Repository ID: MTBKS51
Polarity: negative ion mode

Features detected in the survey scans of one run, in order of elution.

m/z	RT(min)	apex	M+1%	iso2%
1135.834	17.23	2.5e1	-	-
994.731	17.23	2.3e1	-	-
925.227	17.23	2.2e1	-	-
948.659	17.23	2.1e1	-	-
1052.737	17.23	2.0e1	-	-
796.390	17.23	1.9e1	-	-
749.628	17.23	1.7e1	-	-
1180.841	17.23	5.4e1	-	-
681.524	17.23	4.9e1	-	-
1067.768	17.23	3.7e1	-	-
1106.814	17.23	3.2e1	-	-
983.724	17.24	2.2e1	-	-
810.642	17.24	1.7e1	-	-
234.819	17.25	5.2e1	-	-
959.713	17.25	3.2e1	-	-
137.894	17.25	2.8e1	-	-
1081.795	17.25	2.8e1	-	-
955.714	17.26	6.0e1	-	-
830.608	17.26	5.8e1	-	-
991.733	17.26	4.6e1	-	-
833.600	17.26	3.6e1	-	-
1121.832	17.26	3.5e1	-	-
921.694	17.26	3.0e1	-	-
946.680	17.26	2.7e1	-	-
830.623	17.27	4.8e1	-	-
867.674	17.27	4.0e1	-	-
1098.757	17.27	3.0e1	-	-
468.327	17.27	2.7e1	48	-
860.624	17.28	5.8e1	-	-
571.386	17.28	3.2e1	-	-
406.269	17.28	3.1e1	-	-
1107.803	17.28	2.6e1	-	-
940.655	17.28	2.4e1	-	-
920.681	17.28	5.1e1	-	-
1080.801	17.28	2.9e1	-	-
987.676	17.28	2.0e1	-	-
941.669	17.29	3.9e1	-	-
496.334	17.29	3.6e1	-	-
686.519	17.29	3.5e1	-	-
712.544	17.29	2.5e1	-	-
1010.726	17.29	2.2e1	-	-
713.184	17.29	1.9e1	-	-
890.676	17.30	5.5e1	-	-
727.502	17.30	5.3e1	-	-
763.581	17.30	2.7e1	-	-
793.620	17.30	2.6e1	-	-
236.822	17.30	1.6e1	-	-
144.921	17.31	4.7e1	-	-
790.595	17.31	3.2e1	-	-
971.698	17.31	2.9e1	-	-
509.355	17.31	2.1e1	-	-
913.680	17.32	5.7e1	-	-
796.577	17.32	4.1e1	-	-
118.900	17.32	3.7e1	-	-
1009.734	17.32	2.9e1	-	-
1189.774	17.32	2.4e1	-	-
805.615	17.33	4.9e1	-	-
234.824	17.33	4.0e1	-	-
293.176	17.33	2.5e1	-	-
781.603	17.34	5.3e1	-	-
681.518	17.34	5.2e1	-	-
1019.739	17.34	5.1e1	-	-
691.565	17.34	2.8e1	-	-
249.150	17.34	2.0e1	-	-
977.706	17.34	5.3e1	-	-
711.519	17.34	5.2e1	-	-
782.609	17.34	4.7e1	-	-
947.670	17.34	3.8e1	-	-
867.651	17.34	3.6e1	-	-
816.602	17.34	2.6e1	-	-
653.541	17.34	2.3e1	-	-
1029.734	17.34	2.2e1	-	-
895.651	17.34	1.7e1	-	-
868.655	17.35	3.3e1	-	-
1120.826	17.35	2.3e1	-	-
1149.861	17.35	1.7e1	-	-
846.605	17.36	5.1e1	-	-
787.585	17.36	4.3e1	-	-
861.618	17.36	4.2e1	-	-
743.542	17.36	3.9e1	-	-
164.836	17.36	3.8e1	-	-
884.667	17.36	3.3e1	-	-
1038.751	17.36	2.5e1	-	-
170.837	17.36	1.9e1	-	-
1075.766	17.36	1.9e1	-	-
1059.752	17.36	1.7e1	-	-
1019.727	17.37	5.7e1	-	-
767.614	17.37	5.2e1	-	-
991.736	17.37	5.2e1	-	-
1007.706	17.37	4.8e1	-	-
1091.792	17.37	4.1e1	-	-
978.711	17.37	3.9e1	-	-
796.592	17.37	3.6e1	-	-
949.681	17.37	3.6e1	-	-
619.454	17.37	1.8e1	-	-
880.671	17.37	1.6e1	-	-
875.674	17.38	5.1e1	-	-
928.708	17.38	4.7e1	-	-
923.653	17.38	4.0e1	-	-
768.632	17.38	3.8e1	-	-
